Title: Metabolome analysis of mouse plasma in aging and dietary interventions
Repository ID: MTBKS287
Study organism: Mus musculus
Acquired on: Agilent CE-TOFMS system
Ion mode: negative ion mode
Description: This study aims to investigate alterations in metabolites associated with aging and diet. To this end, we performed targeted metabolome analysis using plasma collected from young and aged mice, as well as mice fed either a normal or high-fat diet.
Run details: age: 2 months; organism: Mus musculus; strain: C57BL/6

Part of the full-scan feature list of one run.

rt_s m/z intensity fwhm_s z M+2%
1462 89.024 1.3e3 14 - -
1463 60.482 3.9e3 3 - -
1463 60.894 2.6e3 5 - -
1465 94.016 4.5e3 38 - -
1465 120.804 2.8e3 3 - -
1465 180.080 2.1e3 53 - -
1467 58.802 4.2e3 6 - -
1467 120.740 2.8e3 5 - -
1467 61.564 1.6e3 9 - -
1467 121.278 2.0e3 7 - -
1468 61.669 1.7e3 5 - -
1469 61.737 1.5e3 12 - -
1469 92.313 3.5e3 7 - -
1469 61.172 2.3e3 5 - -
1469 294.981 1.9e3 293 - -
1470 58.598 3.3e3 5 - -
1470 61.317 2.1e3 5 - -
1471 58.918 4.0e3 7 - -
1471 61.522 1.8e3 5 - -
1471 77.022 1.7e3 9 - -
1471 91.034 1.6e3 7 - -
1471 60.184 6.7e3 26 - -
1471 118.971 1.6e3 5 - -
1472 118.539 1.8e3 6 - -
1473 118.933 1.7e3 6 - -
1473 61.600 1.7e3 11 - -
1473 118.514 1.8e3 6 - -
1473 150.048 1.3e3 5 - -
1474 61.363 2.0e3 5 - -
1475 119.987 6.2e3 8 - -
1475 120.408 4.3e3 8 - -
1475 61.308 2.2e3 10 - -
1475 144.990 2.1e3 9 - -
1475 92.335 3.3e3 5 - -
1476 59.949 7.4e3 5 - -
1476 92.223 4.8e3 5 - -
1476 106.021 1.7e3 21 - -
1477 119.962 6.6e3 3 - -
1477 94.018 4.2e3 9 - -
1477 60.763 2.9e3 5 - -
1477 61.700 1.6e3 7 - -
1479 60.166 6.9e3 13 - -
1479 60.582 3.7e3 11 - -
1479 61.089 3.0e3 4 - -
1479 61.108 2.7e3 6 - -
1479 194.989 2.1e3 25 - -
1479 118.882 1.6e3 4 - -
1480 123.989 1.9e3 11 - -
1480 72.995 1.4e3 44 - -
1481 61.208 2.4e3 5 - -
1481 118.958 1.6e3 11 - -
1481 120.766 2.8e3 9 - -
1481 124.034 1.8e3 15 - -
1481 118.983 1.5e3 5 - -
1482 61.773 1.4e3 6 - -
1483 121.522 1.6e3 7 - -
1484 120.971 2.2e3 6 - -
1485 60.908 2.7e3 8 - -
1485 75.983 2.0e3 6 - -
1485 61.591 1.5e3 5 - -
1485 121.791 1.3e3 5 - -
1485 178.068 1.3e3 19 - -
1485 60.423 4.4e3 7 - -
1487 119.878 7.7e3 7 - -
1488 150.043 1.7e3 13 - -
1488 106.021 1.6e3 4 - -
1488 62.057 1.4e3 5 - -
1488 61.938 1.3e3 3 - -
1489 120.600 3.3e3 3 - -
1489 118.787 1.6e3 5 - -
1489 120.173 7.2e3 9 - -
1489 60.776 2.9e3 4 - -
1489 65.999 1.5e3 35 - -
1490 92.190 4.9e3 5 - -
1490 92.291 3.6e3 13 - -
1490 61.700 1.6e3 6 - -
1490 92.665 1.5e3 11 - -
1491 58.784 4.4e3 12 - -
1491 123.989 1.9e3 7 - -
1491 61.893 1.5e3 6 - -
1491 92.705 1.4e3 5 - -
1491 121.278 2.2e3 9 - -
1491 118.458 1.9e3 5 - -
1491 94.991 1.4e3 10 - -
1492 120.907 2.6e3 5 - -
1492 194.984 2.4e3 22 - -
1492 106.021 2.0e3 5 - -
1492 61.591 1.7e3 6 - -
1493 92.218 4.2e3 7 - -
1493 121.329 2.1e3 6 - -
1494 118.236 2.0e3 5 - -
1494 118.660 1.7e3 7 - -
1495 92.269 3.8e3 6 - -
1495 61.568 1.6e3 9 - -
1495 61.792 1.5e3 5 - -
1496 58.856 4.1e3 7 - -
1496 144.996 1.8e3 20 - -
1496 61.819 1.3e3 5 - -
1497 58.937 4.5e3 5 - -
1497 60.504 4.0e3 7 - -
